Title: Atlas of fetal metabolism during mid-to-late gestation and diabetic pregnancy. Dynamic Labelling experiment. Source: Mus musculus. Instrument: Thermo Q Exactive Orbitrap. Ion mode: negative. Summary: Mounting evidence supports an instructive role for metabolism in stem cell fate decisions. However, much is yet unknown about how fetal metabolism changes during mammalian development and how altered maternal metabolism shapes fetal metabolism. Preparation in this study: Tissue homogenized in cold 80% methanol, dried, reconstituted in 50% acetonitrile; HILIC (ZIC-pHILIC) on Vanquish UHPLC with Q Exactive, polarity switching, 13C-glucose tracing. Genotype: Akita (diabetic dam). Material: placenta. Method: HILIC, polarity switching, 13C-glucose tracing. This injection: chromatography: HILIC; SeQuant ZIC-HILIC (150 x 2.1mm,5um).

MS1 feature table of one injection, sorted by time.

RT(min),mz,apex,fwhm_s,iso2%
13.72,174.9531,8.2e4,392,-
13.72,227.1639,8.1e3,50,-
13.72,211.1325,7.4e3,63,-
13.72,207.1376,6.5e3,40,-
13.77,172.9910,9.4e3,180,-
13.77,292.1906,7.5e3,57,-
13.83,209.0892,1.9e4,133,-
13.83,246.0559,1.6e4,46,-
13.83,222.9255,1.2e4,100,-
13.83,124.9898,1.0e4,313,-
13.83,236.9201,9.6e3,187,-
13.88,144.9738,4.4e4,133,-
13.88,156.9536,3.5e4,240,-
13.88,166.0459,1.5e4,136,-
13.88,134.8930,1.4e4,56,-
13.88,258.9022,1.3e4,187,-
13.88,196.9273,1.3e4,263,-
13.88,440.8579,1.2e4,123,-
13.88,210.0791,1.2e4,67,-
13.88,229.9339,1.0e4,140,-
13.88,281.1494,1.0e4,308,-
13.88,359.8900,9.3e3,230,-
13.88,286.8893,8.6e3,37,-
13.88,211.1074,8.1e3,27,-
13.94,400.8662,4.5e4,170,-
13.94,416.8406,2.0e4,153,-
13.94,343.8947,1.5e4,160,-
13.94,426.8573,1.2e4,217,-
13.94,253.9049,9.7e3,87,-
13.94,136.0387,7.9e3,93,-
14.00,234.9315,1.8e4,684,-
14.00,321.0100,1.5e4,290,-
14.00,246.8966,1.2e4,46,-
14.00,206.9100,8.2e3,70,-
14.00,156.1014,7.2e3,43,-
14.05,208.9331,3.5e4,70,-
14.05,210.9301,1.5e4,66,-
14.05,184.9364,1.4e4,53,-
14.05,180.9246,1.1e4,30,-
14.05,280.8811,7.1e3,64,-
14.05,95.9842,7.1e3,40,-
14.05,190.0719,7.0e3,53,-
14.10,280.9017,4.4e4,556,-
14.10,286.9106,1.9e4,63,-
14.10,257.9235,1.6e4,592,-
14.10,274.9239,9.2e3,100,-
14.10,523.9369,8.9e3,104,-
14.10,240.8885,8.1e3,90,-
14.10,322.8836,7.8e3,23,-
14.16,417.9734,2.7e4,230,-
14.22,166.0601,2.4e4,264,-
14.22,220.8858,9.3e3,204,-
14.22,293.8897,9.3e3,110,-
14.22,326.8501,8.6e3,107,-
14.22,192.0216,8.1e3,80,-
14.27,460.8441,1.7e4,293,-
14.27,398.8708,1.1e4,167,-
14.27,262.9182,1.0e4,204,-
14.27,220.9171,8.3e3,113,-
14.27,478.8066,8.3e3,33,-
14.27,412.8610,8.2e3,44,-
14.27,120.0439,7.7e3,23,-
14.27,135.0799,6.0e3,34,-
14.33,393.9549,1.3e4,263,-
14.33,321.8938,1.1e4,190,-
14.33,259.9195,1.1e4,483,-
14.33,116.9327,7.2e3,64,-
14.38,244.1651,3.4e4,23,-
14.38,166.0600,2.5e4,23,-
14.38,201.0866,1.2e4,17,-
14.38,172.9275,8.3e3,73,-
14.38,138.0293,8.0e3,40,-
14.38,215.0548,6.4e3,17,-
14.38,141.0289,6.1e3,37,-
14.38,299.2579,5.9e3,27,-
14.44,377.9811,4.3e4,296,-
14.44,307.9938,1.2e4,127,-
14.44,71.0123,8.5e3,194,-
14.44,464.8114,6.4e3,20,-
14.49,355.0573,1.2e4,13,-
14.49,172.9486,8.9e3,67,-
14.49,280.2633,8.3e3,64,-
14.55,209.1005,7.5e4,23,-
14.55,192.0737,2.8e4,20,-
14.55,249.0933,2.5e4,20,-
14.55,170.0919,2.5e4,20,-
14.55,315.0646,2.4e4,20,-
14.55,380.8607,1.9e4,257,-
14.55,153.0905,7.4e3,17,-
14.61,358.8788,2.1e4,253,-
14.61,299.9119,8.8e3,134,-
14.66,194.9383,4.0e4,496,-
14.66,319.8975,1.5e4,326,-
14.66,122.0313,7.7e3,83,-
14.66,254.9055,6.9e3,67,-
14.72,258.9198,5.7e4,622,-
14.77,149.0591,7.9e3,24,-
14.83,483.9447,1.5e4,223,-
14.83,305.2142,9.4e3,120,-
14.88,420.8528,1.9e4,250,-
